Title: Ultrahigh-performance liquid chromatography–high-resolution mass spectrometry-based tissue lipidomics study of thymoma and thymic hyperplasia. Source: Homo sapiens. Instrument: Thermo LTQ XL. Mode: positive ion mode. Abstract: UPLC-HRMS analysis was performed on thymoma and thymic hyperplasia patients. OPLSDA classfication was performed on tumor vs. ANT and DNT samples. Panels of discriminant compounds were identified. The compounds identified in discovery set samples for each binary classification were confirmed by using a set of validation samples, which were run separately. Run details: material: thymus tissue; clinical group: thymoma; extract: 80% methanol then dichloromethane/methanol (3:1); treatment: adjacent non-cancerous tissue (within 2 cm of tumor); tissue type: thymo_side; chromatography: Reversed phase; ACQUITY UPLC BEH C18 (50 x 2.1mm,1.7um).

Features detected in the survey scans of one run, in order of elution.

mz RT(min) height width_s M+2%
768.491 9.64 1.3e4 16 -
824.612 9.64 1.2e4 24 -
917.724 9.64 8.4e3 22 -
768.622 9.66 1.4e4 16 -
577.481 9.66 1.1e4 14 -
788.580 9.66 1.1e4 8 -
768.432 9.66 8.9e3 12 -
794.918 9.66 7.7e3 7 -
768.530 9.67 4.5e4 13 13
627.516 9.67 8.1e3 19 -
550.626 9.67 7.8e3 22 -
146.165 9.67 7.5e3 22 -
885.521 9.67 7.1e3 19 -
681.481 9.67 6.7e3 29 -
768.372 9.67 5.8e3 7 -
578.493 9.67 5.7e3 9 -
768.585 9.69 4.5e4 12 15
660.554 9.69 2.3e4 14 -
658.538 9.69 1.7e4 13 -
791.534 9.69 8.7e3 19 -
768.462 9.69 7.9e3 13 -
627.528 9.69 6.1e3 6 -
187.126 9.69 5.0e3 31 -
916.720 9.71 1.5e4 25 -
794.584 9.71 1.2e4 8 -
972.493 9.71 1.0e4 18 -
786.512 9.71 8.9e3 6 -
965.589 9.71 6.0e3 5 -
540.533 9.72 2.9e4 11 -
884.519 9.72 1.4e4 17 -
758.606 9.72 1.1e4 14 -
745.620 9.72 1.0e4 13 -
750.600 9.74 5.4e4 11 -
728.601 9.74 1.3e4 13 -
960.746 9.74 1.1e4 15 -
273.493 9.74 1.1e4 10 -
686.569 9.74 1.1e4 15 -
192.141 9.74 9.8e3 16 -
856.524 9.74 9.7e3 12 -
796.636 9.74 9.6e3 11 -
